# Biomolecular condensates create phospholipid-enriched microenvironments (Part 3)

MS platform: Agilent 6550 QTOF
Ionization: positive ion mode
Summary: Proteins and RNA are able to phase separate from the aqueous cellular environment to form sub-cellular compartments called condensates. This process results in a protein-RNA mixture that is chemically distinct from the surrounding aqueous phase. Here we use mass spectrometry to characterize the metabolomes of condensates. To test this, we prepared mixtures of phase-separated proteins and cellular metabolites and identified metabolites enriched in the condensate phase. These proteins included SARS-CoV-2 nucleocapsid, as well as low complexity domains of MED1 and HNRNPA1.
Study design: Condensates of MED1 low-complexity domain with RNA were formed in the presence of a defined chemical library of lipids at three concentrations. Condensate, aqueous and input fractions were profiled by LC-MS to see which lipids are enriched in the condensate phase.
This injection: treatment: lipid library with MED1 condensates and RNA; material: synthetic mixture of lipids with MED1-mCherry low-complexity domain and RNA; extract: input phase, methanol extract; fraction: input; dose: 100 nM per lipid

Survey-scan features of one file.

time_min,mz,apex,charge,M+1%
0.62,199.169,3.2e4,-,-
0.62,149.060,3.1e4,-,-
0.62,271.226,2.4e4,-,-
0.64,433.103,3.9e4,-,-
0.64,493.270,2.7e4,-,-
0.64,952.172,2.6e4,-,-
0.65,641.108,4.1e4,-,-
0.65,276.194,2.4e4,-,-
0.65,327.289,2.3e4,-,-
0.67,299.223,2.5e4,-,-
0.72,253.264,3.2e4,-,-
0.72,203.106,2.9e4,-,-
0.78,143.082,3.6e4,-,-
0.83,354.286,2.6e4,-,-
0.85,213.185,4.4e4,-,-
0.85,236.165,3.6e4,-,-
0.85,280.191,3.2e4,-,-
0.87,227.200,4.7e4,-,-
0.87,196.170,4.1e4,-,-
0.87,585.430,3.0e4,-,-
0.87,322.295,2.5e4,-,-
0.87,308.280,2.4e4,-,-
0.87,301.239,2.2e4,-,-
0.88,224.165,3.3e4,-,-
0.88,355.285,2.5e4,-,-
0.88,267.160,2.2e4,-,-
0.90,323.185,2.7e4,-,-
0.93,372.239,2.7e4,-,-
0.95,491.292,2.5e4,-,-
0.95,341.269,2.4e4,-,-
0.98,249.185,3.1e4,-,-
0.98,339.289,2.6e4,-,-
0.98,353.305,2.3e4,-,-
0.98,440.268,2.3e4,-,-
0.98,330.265,2.2e4,-,-
0.98,163.075,2.1e4,-,-
0.98,355.233,2.0e4,-,-
1.00,934.640,3.7e4,1,59
1.00,706.453,2.6e4,-,-
1.00,336.326,2.4e4,-,-
1.00,380.337,2.0e4,-,-
1.02,452.395,2.1e4,-,-
1.03,496.422,2.6e4,-,-
1.03,438.380,2.2e4,-,-
1.03,211.133,2.0e4,-,-
1.05,424.364,3.6e4,-,-
1.05,553.274,2.4e4,-,-
1.05,343.287,1.9e4,-,-
1.05,328.212,1.7e4,-,-
1.06,297.242,4.7e4,-,-
1.06,236.128,2.8e4,-,-
1.06,311.294,2.7e4,-,-
1.06,287.226,2.0e4,-,-
1.06,341.197,1.8e4,-,-
1.06,265.181,1.8e4,-,-
1.06,222.149,1.8e4,-,-
1.08,468.390,4.2e4,-,-
1.08,154.086,4.1e4,-,-
1.08,317.056,3.2e4,-,-
1.08,229.144,2.5e4,-,-
1.08,540.448,2.2e4,-,-
1.08,329.272,1.9e4,-,-
1.08,386.328,1.8e4,-,-
1.08,347.013,1.7e4,-,-
1.08,367.320,1.6e4,-,-
1.10,255.232,4.5e4,-,-
1.10,311.257,4.1e4,-,-
1.10,313.237,3.4e4,-,-
1.10,257.176,3.3e4,-,-
1.10,325.273,3.3e4,-,-
1.10,149.060,3.1e4,-,-
1.10,327.289,3.0e4,-,-
1.10,243.159,2.7e4,-,-
1.10,315.257,2.5e4,-,-
1.10,309.171,2.4e4,-,-
1.10,167.107,2.3e4,-,-
1.10,284.295,2.3e4,-,-
1.10,349.346,2.3e4,-,-
1.10,308.187,2.1e4,-,-
1.10,482.406,2.1e4,-,-
1.10,322.317,2.1e4,-,-
1.10,267.229,2.0e4,-,-
1.10,253.215,1.9e4,-,-
1.10,95.085,1.8e4,-,-
1.10,369.336,1.8e4,-,-
1.10,526.432,1.7e4,-,-
1.10,332.243,1.7e4,-,-
1.10,215.128,1.7e4,-,-
1.10,363.362,1.7e4,-,-
1.10,281.210,1.6e4,-,-
1.10,109.101,1.6e4,-,-
1.10,261.242,1.6e4,-,-
1.10,301.206,1.5e4,-,-
1.10,370.333,1.5e4,-,-
1.11,241.181,4.9e4,-,-
1.11,276.194,4.1e4,-,-
1.11,313.273,3.9e4,-,-
1.11,512.416,3.9e4,-,-
1.11,283.263,3.5e4,-,-
1.11,285.207,3.4e4,-,-
1.11,285.242,3.3e4,-,-
1.11,195.138,3.2e4,-,-
1.11,267.196,3.1e4,-,-
1.11,327.254,2.7e4,-,-
1.11,271.227,2.7e4,-,-
1.11,341.305,2.6e4,-,-
1.11,181.122,2.3e4,-,-
1.11,222.121,2.2e4,-,-
1.11,210.117,2.0e4,-,-
1.11,256.263,1.8e4,-,-
1.11,272.223,1.8e4,-,-
1.11,216.159,1.7e4,-,-
1.11,273.175,1.7e4,-,-
1.11,383.351,1.7e4,-,-
1.11,279.231,1.6e4,-,-
1.13,312.188,4.2e4,-,-
1.13,207.066,4.1e4,-,-
1.13,213.149,3.5e4,-,-
1.13,299.258,3.3e4,-,-
1.13,355.320,2.3e4,-,-
1.13,258.207,1.7e4,-,-
1.13,225.184,1.7e4,-,-
1.13,123.080,1.6e4,-,-
1.13,199.097,1.5e4,-,-
1.15,623.328,4.6e4,-,-
1.15,518.339,3.9e4,-,-
1.15,372.315,2.0e4,-,-
1.15,197.154,1.6e4,-,-
1.17,432.238,4.5e4,-,-
1.18,239.159,3.3e4,-,-
1.18,346.259,2.1e4,-,-
1.18,374.290,1.9e4,-,-
1.20,283.226,4.5e4,-,-
1.20,271.191,3.5e4,-,-
1.20,368.255,3.5e4,-,-
1.20,253.179,2.1e4,-,-
1.20,305.272,2.0e4,-,-
1.20,358.297,2.0e4,-,-
1.20,111.044,2.0e4,-,-
1.20,289.250,1.9e4,-,-
1.20,325.309,1.9e4,-,-
1.20,360.274,1.9e4,-,-
1.21,227.164,4.4e4,-,-
1.21,254.175,4.3e4,-,-
1.21,297.279,3.7e4,-,-
1.21,370.259,3.6e4,-,-
1.21,342.228,3.3e4,-,-
1.21,299.223,3.0e4,-,-
1.21,901.238,2.9e4,-,-
1.21,246.171,2.7e4,-,-
1.21,314.271,2.6e4,-,-
1.21,223.169,2.5e4,-,-
1.21,129.065,2.5e4,-,-
1.21,286.239,2.3e4,-,-
1.21,199.134,2.3e4,-,-
1.21,322.133,2.2e4,-,-
1.21,251.200,2.2e4,-,-
1.21,308.280,2.2e4,-,-
1.21,230.175,2.2e4,-,-
1.21,259.157,2.1e4,-,-
1.21,300.255,2.1e4,-,-
1.21,342.302,2.0e4,-,-
1.21,419.088,2.0e4,-,-
1.21,952.173,2.0e4,-,-
1.21,265.252,2.0e4,-,-
1.21,344.281,1.9e4,-,-
1.21,244.191,1.9e4,-,-
1.21,273.208,1.7e4,-,-
1.23,381.986,4.0e4,-,-
1.23,183.102,1.9e4,-,-
1.23,302.235,1.7e4,-,-
1.28,853.379,4.3e4,-,-
1.28,219.174,1.9e4,-,-
1.30,907.349,7.8e3,-,-
1.31,30.552,1.8e4,-,-
1.31,30.611,1.7e4,-,-
1.31,1336.576,1.2e4,2,195
1.31,30.670,1.2e4,-,-
1.31,30.494,1.1e4,-,-
1.33,721.507,3.8e4,1,54
1.33,31.556,2.7e4,-,-
1.33,31.497,2.6e4,-,-
1.33,31.616,1.9e4,-,-
1.33,623.386,1.8e4,1,46
1.33,31.437,1.7e4,-,-
1.33,31.676,1.2e4,-,-
1.33,695.444,1.1e4,-,-
1.33,101.852,9.9e3,-,-
1.33,101.657,9.8e3,-,-
1.35,943.422,4.1e4,1,62
1.35,902.897,3.6e4,-,-
1.35,647.459,2.4e4,1,49
1.35,586.440,9.5e3,-,-
1.35,758.030,9.1e3,-,-
1.35,607.392,6.7e3,-,-
1.35,526.432,6.5e3,-,-
1.36,473.318,4.8e4,1,38
1.36,419.316,1.8e4,-,-
1.36,1180.467,1.5e4,-,-
1.36,547.460,1.1e4,-,-
